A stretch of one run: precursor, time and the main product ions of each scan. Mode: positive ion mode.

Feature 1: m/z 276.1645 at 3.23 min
mz_array <- c(115.923, 171.153, 182.095, 184.904, 206.154, 216.159, 218.230)
intensity_array <- c(14, 43, 13, 4, 16, 11, 100)

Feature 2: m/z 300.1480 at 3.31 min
mz_array <- c(97.004, 138.135, 139.078, 169.095, 170.185, 173.824, 183.128, 189.235, 199.213, 229.162, 236.077, 238.288, 269.268, 272.200, 281.114, 283.315, 288.297, 290.950)
intensity_array <- c(17, 11, 3, 9, 13, 36, 3, 31, 17, 17, 7, 24, 32, 5, 17, 100, 2, 13)

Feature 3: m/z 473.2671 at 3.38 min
mz_array <- c(163.083, 241.088, 281.233, 310.372, 311.956, 341.350, 357.225, 358.429, 359.213, 370.366, 372.987, 382.861, 385.205, 391.140, 412.205, 413.271, 415.200, 429.517, 437.115, 450.211, 455.278, 456.388)
intensity_array <- c(4, 4, 7, 5, 4, 11, 12, 8, 7, 4, 4, 5, 4, 18, 5, 10, 11, 17, 5, 6, 12, 100)

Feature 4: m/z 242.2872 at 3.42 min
mz_array <- c(150.909, 193.103, 207.139, 219.831, 231.282, 242.285)
intensity_array <- c(1, 1, 2, 1, 1, 100)

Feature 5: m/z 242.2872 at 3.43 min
mz_array <- c(141.109, 200.882, 207.249, 224.229, 225.203)
intensity_array <- c(13, 4, 34, 100, 61)

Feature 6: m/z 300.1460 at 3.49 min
mz_array <- c(106.139, 145.075, 207.166, 220.167, 227.254, 228.278, 241.099, 248.081, 250.158, 255.285, 257.203, 264.938, 268.274, 281.306, 282.300, 283.235)
intensity_array <- c(7, 45, 14, 2, 4, 4, 11, 3, 4, 21, 32, 14, 81, 19, 79, 100)

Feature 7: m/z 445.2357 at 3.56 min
mz_array <- c(166.182, 216.172, 244.162, 281.342, 291.246, 303.105, 307.209, 327.143, 341.214, 358.109, 359.045, 362.874, 369.146, 385.203, 387.245, 390.294, 399.393, 409.466, 426.362, 427.735, 429.138, 437.104)
intensity_array <- c(3, 5, 3, 5, 4, 9, 3, 4, 28, 5, 7, 30, 8, 15, 11, 6, 10, 5, 6, 4, 100, 19)

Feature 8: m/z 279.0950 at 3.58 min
mz_array <- c(87.071, 89.077, 127.147, 132.123, 146.092, 147.159, 159.051, 161.106, 177.191, 181.126, 195.048, 197.110, 201.190, 205.090, 207.164, 221.121, 235.241, 251.215, 261.291)
intensity_array <- c(2, 46, 7, 8, 1, 2, 7, 7, 25, 6, 100, 3, 3, 80, 2, 12, 12, 16, 20)

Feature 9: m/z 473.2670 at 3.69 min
mz_array <- c(205.089, 236.251, 243.113, 321.262, 331.020, 341.267, 343.283, 368.243, 383.179, 388.174, 390.127, 391.241, 397.477, 400.319, 413.129, 415.167, 429.122, 430.391, 441.342, 454.892, 455.691, 456.370)
intensity_array <- c(18, 22, 14, 15, 16, 19, 48, 23, 15, 28, 19, 27, 25, 28, 15, 53, 16, 14, 52, 44, 51, 100)

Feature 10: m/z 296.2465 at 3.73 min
mz_array <- c(131.132, 139.139, 162.068, 165.174, 167.152, 180.183, 188.163, 196.222, 200.039, 219.194, 222.197, 223.213, 224.109, 238.291, 240.196, 246.297, 252.220, 266.261, 279.203)
intensity_array <- c(4, 2, 3, 8, 11, 2, 7, 21, 3, 3, 8, 12, 3, 7, 5, 10, 2, 8, 100)

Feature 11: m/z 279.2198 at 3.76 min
mz_array <- c(107.132, 129.147, 133.027, 148.975, 151.065, 173.135, 177.060, 191.186, 195.110, 205.114, 217.209, 221.016, 235.288, 243.290, 261.225)
intensity_array <- c(1, 7, 33, 2, 4, 51, 24, 5, 100, 6, 12, 2, 8, 1, 2)

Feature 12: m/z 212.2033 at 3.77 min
mz_array <- c(86.090, 124.098, 135.122, 152.179, 155.156, 195.243)
intensity_array <- c(61, 26, 4, 33, 12, 100)

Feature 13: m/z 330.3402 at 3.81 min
mz_array <- c(98.984, 154.862, 159.206, 203.969, 215.781, 226.789, 258.225, 275.992, 316.754, 330.338)
intensity_array <- c(1, 1, 1, 1, 1, 1, 1, 1, 1, 100)

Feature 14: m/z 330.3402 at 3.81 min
mz_array <- c(87.963, 136.859, 173.174, 178.132, 182.119, 249.168, 252.111, 253.164, 254.061, 255.079, 256.204, 269.330, 270.187, 273.292, 284.078, 288.179, 295.355, 300.905, 312.307, 313.210)
intensity_array <- c(14, 4, 17, 15, 46, 30, 17, 100, 32, 27, 6, 73, 50, 5, 25, 13, 51, 8, 55, 13)

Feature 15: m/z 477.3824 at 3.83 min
mz_array <- c(102.141, 128.960, 140.181, 153.084, 209.259, 298.113, 343.225, 347.156, 357.144, 361.374, 376.309, 392.870, 395.026, 409.072, 417.238, 420.105, 430.448, 441.290, 457.093, 459.301, 460.297, 469.289)
intensity_array <- c(100, 8, 6, 6, 3, 3, 3, 3, 7, 3, 3, 2, 14, 5, 15, 3, 9, 5, 4, 12, 7, 8)

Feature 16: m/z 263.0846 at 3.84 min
mz_array <- c(104.993, 174.223, 219.091, 233.096, 263.083)
intensity_array <- c(9, 1, 1, 1, 100)

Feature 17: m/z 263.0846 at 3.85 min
mz_array <- c(105.048, 109.149, 115.096, 161.007, 176.138, 181.095, 199.972, 204.165, 206.202, 207.244, 215.128, 219.223, 227.057, 228.184)
intensity_array <- c(7, 15, 20, 16, 39, 100, 79, 11, 59, 38, 17, 39, 75, 53)

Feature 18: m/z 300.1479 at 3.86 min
mz_array <- c(85.083, 106.060, 114.140, 224.201, 225.283, 238.244, 241.159)
intensity_array <- c(47, 29, 100, 35, 42, 47, 16)

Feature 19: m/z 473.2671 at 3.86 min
mz_array <- c(219.240, 223.212, 251.289, 301.219, 310.773, 325.245, 375.117, 388.202, 391.194, 392.074, 397.721, 404.266, 413.332, 414.709, 415.446, 429.433, 430.960, 436.832, 441.470, 450.208, 455.534, 456.507)
intensity_array <- c(16, 12, 27, 15, 27, 21, 11, 8, 16, 8, 8, 13, 14, 19, 100, 9, 10, 11, 29, 16, 45, 92)

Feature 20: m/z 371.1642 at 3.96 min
mz_array <- c(111.077, 129.086, 136.928, 147.083, 217.166, 219.088, 221.128, 227.158, 229.067, 241.092, 259.261, 268.327, 271.171, 281.137, 295.117, 310.332, 311.251, 327.238, 339.407, 352.750, 353.390, 354.278)
intensity_array <- c(11, 59, 5, 33, 6, 5, 7, 14, 8, 12, 100, 12, 6, 8, 7, 51, 36, 8, 13, 16, 18, 6)

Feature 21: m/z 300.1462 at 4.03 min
mz_array <- c(83.055, 113.041, 123.121, 205.222, 212.133, 224.930, 226.092, 238.142, 257.188, 265.299, 268.329, 269.147, 272.238, 281.267, 282.342, 283.223, 290.842)
intensity_array <- c(2, 4, 4, 3, 8, 9, 3, 25, 3, 6, 25, 5, 10, 28, 100, 67, 7)

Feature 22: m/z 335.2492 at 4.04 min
mz_array <- c(90.895, 177.829, 178.151, 203.981, 238.218, 274.195, 276.072, 299.271, 335.247)
intensity_array <- c(2, 2, 2, 2, 100, 89, 2, 7, 24)

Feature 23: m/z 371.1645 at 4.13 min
mz_array <- c(185.064, 194.999, 224.919, 229.888, 268.879, 278.989, 294.118, 310.277, 323.322, 324.027, 371.164)
intensity_array <- c(1, 1, 1, 2, 1, 1, 1, 2, 1, 1, 100)

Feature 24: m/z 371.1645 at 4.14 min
mz_array <- c(128.983, 135.033, 147.156, 219.203, 227.110, 228.063, 241.294, 259.231, 268.288, 271.209, 274.219, 288.876, 298.349, 299.305, 310.082, 311.179, 325.384, 352.427, 353.347, 354.204, 355.153, 362.288)
intensity_array <- c(44, 9, 30, 16, 7, 10, 36, 100, 56, 26, 8, 12, 14, 10, 72, 33, 10, 13, 24, 10, 9, 17)

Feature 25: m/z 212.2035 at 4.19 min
mz_array <- c(72.071, 100.102, 124.005, 127.125, 128.022, 141.102, 169.150, 179.197, 180.208, 194.180)
intensity_array <- c(100, 50, 10, 90, 16, 24, 7, 55, 27, 52)

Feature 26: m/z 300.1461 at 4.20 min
mz_array <- c(123.941, 135.142, 153.165, 167.863, 196.151, 263.110, 271.073, 275.063, 300.146)
intensity_array <- c(1, 1, 1, 1, 1, 1, 1, 1, 100)

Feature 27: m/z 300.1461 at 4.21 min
mz_array <- c(93.088, 107.143, 129.073, 194.086, 197.955, 199.174, 211.147, 227.096, 238.252, 240.225, 254.246, 264.298, 268.293, 281.304, 282.258, 283.253)
intensity_array <- c(4, 7, 10, 7, 15, 4, 6, 2, 32, 14, 24, 3, 19, 6, 37, 100)

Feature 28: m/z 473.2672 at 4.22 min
mz_array <- c(139.078, 267.199, 289.289, 315.144, 325.267, 356.132, 367.339, 375.334, 384.912, 388.046, 391.069, 397.285, 405.112, 412.933, 415.335, 437.216, 441.663, 445.873, 449.202, 452.346, 455.408, 456.435)
intensity_array <- c(9, 8, 19, 17, 20, 10, 9, 12, 7, 56, 63, 16, 27, 59, 100, 39, 27, 18, 18, 32, 9, 33)

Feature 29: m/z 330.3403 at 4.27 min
mz_array <- c(125.139, 168.023, 170.863, 180.046, 184.134, 217.914, 249.268, 275.177, 330.338)
intensity_array <- c(1, 1, 1, 1, 1, 1, 1, 1, 100)

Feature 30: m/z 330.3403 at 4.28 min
mz_array <- c(77.067, 94.060, 106.058, 174.940, 186.127, 197.025, 248.080, 249.004, 252.056, 253.121, 255.320, 256.164, 272.324, 272.950, 287.008, 288.358, 289.313, 312.311, 313.377)
intensity_array <- c(7, 9, 3, 13, 10, 16, 16, 2, 20, 51, 15, 10, 12, 18, 7, 10, 8, 53, 100)

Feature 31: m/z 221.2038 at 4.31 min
mz_array <- c(67.048, 99.101, 107.133, 160.980, 162.140, 164.810, 193.214)
intensity_array <- c(10, 4, 17, 20, 5, 100, 21)

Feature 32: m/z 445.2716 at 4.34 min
mz_array <- c(102.073, 136.088, 165.011, 269.056, 273.215, 293.356, 297.192, 301.117, 313.159, 327.200, 341.076, 359.990, 362.996, 368.345, 385.253, 386.852, 401.232, 403.784, 409.381, 422.657, 427.342, 428.958)
intensity_array <- c(3, 2, 4, 5, 3, 4, 4, 4, 2, 4, 6, 5, 7, 3, 6, 6, 7, 8, 7, 9, 17, 100)

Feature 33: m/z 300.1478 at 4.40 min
mz_array <- c(132.114, 186.008, 198.156, 223.193, 224.022, 269.265, 282.247, 283.948, 300.146)
intensity_array <- c(1, 1, 1, 1, 1, 1, 1, 1, 100)

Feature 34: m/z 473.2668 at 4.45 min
mz_array <- c(138.920, 173.195, 233.865, 267.243, 273.699, 331.109, 343.260, 357.325, 367.409, 368.044, 389.048, 391.119, 395.242, 398.260, 399.359, 409.263, 411.335, 413.180, 414.882, 428.918, 455.486, 456.303)
intensity_array <- c(16, 9, 17, 34, 23, 23, 17, 32, 8, 10, 33, 100, 17, 11, 11, 21, 6, 17, 20, 17, 70, 59)

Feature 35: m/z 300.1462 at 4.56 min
mz_array <- c(107.018, 157.854, 239.249, 276.704, 300.146)
intensity_array <- c(1, 1, 1, 1, 100)

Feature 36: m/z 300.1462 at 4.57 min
mz_array <- c(90.031, 105.983, 111.034, 123.085, 124.076, 159.174, 201.191, 210.254, 227.254, 234.186, 236.237, 241.222, 253.260, 254.306, 264.322, 265.121, 281.312, 282.341, 283.353)
intensity_array <- c(6, 16, 3, 10, 16, 17, 36, 38, 25, 47, 9, 7, 13, 54, 10, 6, 44, 100, 62)

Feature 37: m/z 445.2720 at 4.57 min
mz_array <- c(153.162, 191.137, 240.900, 263.083, 333.218, 341.199, 355.152, 357.250, 363.032, 367.770, 369.156, 378.120, 384.357, 385.400, 404.288, 423.855, 426.483, 427.439, 428.369, 429.187, 434.222, 436.809)
intensity_array <- c(7, 5, 4, 6, 6, 18, 6, 5, 63, 5, 5, 5, 14, 10, 14, 8, 17, 7, 43, 100, 4, 6)

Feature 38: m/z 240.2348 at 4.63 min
mz_array <- c(89.007, 95.123, 110.002, 122.949, 136.161, 154.168, 163.066, 164.168, 166.082, 170.119, 181.176, 199.093, 211.097, 222.256)
intensity_array <- c(10, 9, 27, 4, 4, 7, 5, 8, 4, 10, 80, 12, 6, 100)

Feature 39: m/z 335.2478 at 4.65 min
mz_array <- c(141.091, 145.900, 172.930, 198.851, 238.218, 274.195, 274.219, 286.013, 299.269, 316.308, 335.248)
intensity_array <- c(2, 1, 1, 1, 22, 100, 2, 1, 4, 1, 13)

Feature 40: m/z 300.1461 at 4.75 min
mz_array <- c(158.943, 200.914, 204.025, 244.001, 275.732, 300.146)
intensity_array <- c(1, 1, 1, 1, 1, 100)

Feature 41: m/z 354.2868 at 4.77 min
mz_array <- c(103.042, 119.156, 163.214, 175.096, 309.323, 336.338, 337.358)
intensity_array <- c(100, 2, 2, 40, 2, 4, 10)

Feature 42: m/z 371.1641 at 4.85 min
mz_array <- c(85.093, 111.051, 129.104, 133.107, 135.009, 147.068, 209.243, 218.011, 227.146, 241.210, 259.246, 265.293, 275.341, 287.110, 299.263, 310.284, 311.341, 324.993, 329.247, 335.279, 354.343, 355.239)
intensity_array <- c(13, 24, 56, 13, 11, 48, 24, 11, 15, 32, 100, 30, 11, 9, 12, 62, 60, 13, 11, 23, 67, 17)

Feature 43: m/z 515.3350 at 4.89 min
mz_array <- c(242.166, 291.295, 344.374, 357.309, 361.286, 371.262, 372.275, 373.260, 377.355, 386.333, 397.362, 406.236, 430.206, 432.960, 455.237, 456.252, 457.278, 459.272, 480.492, 497.020, 497.659, 501.433)
intensity_array <- c(15, 13, 12, 35, 15, 100, 48, 16, 78, 12, 12, 12, 24, 33, 17, 13, 63, 16, 17, 48, 36, 15)

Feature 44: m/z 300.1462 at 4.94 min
mz_array <- c(137.873, 211.779, 300.146)
intensity_array <- c(1, 1, 100)

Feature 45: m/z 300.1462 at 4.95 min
mz_array <- c(81.112, 99.045, 109.124, 116.080, 222.176, 223.280, 239.272, 240.285, 242.267, 259.256, 264.291, 265.271, 282.335, 283.309)
intensity_array <- c(11, 5, 9, 8, 1, 2, 19, 13, 8, 6, 11, 6, 100, 42)

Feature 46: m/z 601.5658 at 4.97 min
mz_array <- c(177.124, 252.125, 281.254, 301.346, 351.132, 368.877, 391.888, 431.430, 444.256, 505.266, 513.933, 516.088, 517.330, 525.357, 540.471, 541.232, 542.580, 543.695, 558.066, 583.175, 584.207, 585.097)
intensity_array <- c(17, 8, 12, 100, 12, 10, 12, 8, 9, 8, 10, 11, 13, 9, 8, 14, 18, 12, 8, 21, 30, 9)

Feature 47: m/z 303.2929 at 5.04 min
mz_array <- c(220.972, 240.234, 241.237, 242.240, 303.292)
intensity_array <- c(3, 16, 28, 100, 46)

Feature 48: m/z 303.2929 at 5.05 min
mz_array <- c(240.207, 241.248, 242.230)
intensity_array <- c(22, 62, 100)

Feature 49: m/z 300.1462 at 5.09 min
mz_array <- c(97.944, 100.063, 103.904, 155.817, 171.021, 197.007, 204.924, 208.874, 215.129, 231.875, 241.054, 282.247, 300.146)
intensity_array <- c(1, 1, 1, 1, 1, 1, 1, 1, 1, 1, 1, 1, 100)

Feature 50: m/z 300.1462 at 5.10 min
mz_array <- c(68.057, 90.058, 116.112, 130.122, 156.189, 198.152, 223.048, 225.224, 241.038, 241.920, 244.233, 263.243, 269.339, 282.352)
intensity_array <- c(7, 47, 4, 6, 11, 7, 5, 12, 6, 7, 4, 6, 4, 100)

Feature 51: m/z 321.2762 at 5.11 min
mz_array <- c(108.095, 123.077, 133.141, 173.151, 187.159, 190.151, 192.169, 195.228, 235.268, 239.038, 247.305, 263.200, 276.339, 277.333, 282.695, 283.316, 285.241, 285.899, 289.180, 303.379, 304.337)
intensity_array <- c(3, 7, 35, 46, 11, 10, 17, 5, 7, 13, 17, 6, 7, 42, 4, 50, 17, 9, 17, 100, 11)

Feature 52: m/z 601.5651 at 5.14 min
mz_array <- c(147.181, 155.202, 238.153, 350.799, 397.281, 415.380, 461.089, 473.138, 483.279, 489.456, 514.508, 516.306, 517.316, 518.696, 519.548, 541.242, 542.183, 543.306, 558.193, 565.195, 583.334, 584.630)
intensity_array <- c(14, 10, 10, 23, 10, 21, 9, 13, 18, 18, 9, 20, 36, 19, 15, 41, 19, 51, 14, 22, 20, 100)

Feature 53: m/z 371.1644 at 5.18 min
mz_array <- c(85.970, 114.993, 129.092, 130.139, 147.015, 177.081, 191.158, 209.065, 213.246, 227.144, 228.097, 241.178, 259.146, 264.864, 282.955, 299.177, 310.323, 311.330, 312.328, 353.430, 354.382, 355.230)
intensity_array <- c(6, 5, 88, 4, 62, 4, 8, 16, 5, 21, 19, 42, 100, 6, 12, 5, 33, 67, 5, 66, 13, 6)

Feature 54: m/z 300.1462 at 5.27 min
mz_array <- c(222.189, 224.251, 231.196, 251.887, 255.979, 271.944, 300.146)
intensity_array <- c(1, 1, 1, 1, 1, 1, 100)

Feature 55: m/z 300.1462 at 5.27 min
mz_array <- c(139.184, 171.177, 188.211, 211.200, 213.192, 216.250, 240.223, 255.770, 257.313, 258.988, 268.234, 271.327, 281.253, 283.215, 284.260)
intensity_array <- c(3, 4, 25, 7, 14, 2, 9, 28, 5, 10, 94, 12, 5, 100, 5)

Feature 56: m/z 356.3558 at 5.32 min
mz_array <- c(79.111, 172.030, 175.193, 204.120, 205.163, 255.199, 265.319, 268.086, 281.272, 288.992, 290.191, 292.255, 296.359, 297.346, 301.157, 315.248, 320.265, 321.260, 325.206)
intensity_array <- c(18, 14, 21, 25, 35, 31, 100, 45, 11, 86, 36, 21, 14, 40, 49, 11, 15, 29, 21)

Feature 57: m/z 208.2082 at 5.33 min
mz_array <- c(84.084, 138.169, 166.161, 167.095, 190.101)
intensity_array <- c(4, 17, 17, 21, 100)

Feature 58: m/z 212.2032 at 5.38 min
mz_array <- c(154.187, 170.996, 180.177, 194.208, 195.202)
intensity_array <- c(24, 16, 25, 100, 41)

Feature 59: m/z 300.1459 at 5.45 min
mz_array <- c(95.922, 150.137, 167.866, 219.013, 300.146)
intensity_array <- c(1, 1, 1, 1, 100)

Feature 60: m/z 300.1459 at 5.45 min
mz_array <- c(72.078, 106.145, 128.130, 145.063, 160.099, 180.177, 220.137, 227.266, 229.113, 238.242, 239.251, 258.188, 258.953, 264.159, 265.304, 268.278, 283.310)
intensity_array <- c(10, 9, 6, 11, 9, 9, 3, 15, 10, 2, 4, 13, 4, 11, 18, 43, 100)

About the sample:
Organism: Homo sapiens
Mass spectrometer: LTQ Orbitrap Velos
Preparation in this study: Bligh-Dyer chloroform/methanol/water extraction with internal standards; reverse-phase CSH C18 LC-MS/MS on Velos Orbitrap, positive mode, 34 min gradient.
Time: 48 h
Treatment: viral protein orf9c plasmid
Strain: HEK293T
Material: cells
Project: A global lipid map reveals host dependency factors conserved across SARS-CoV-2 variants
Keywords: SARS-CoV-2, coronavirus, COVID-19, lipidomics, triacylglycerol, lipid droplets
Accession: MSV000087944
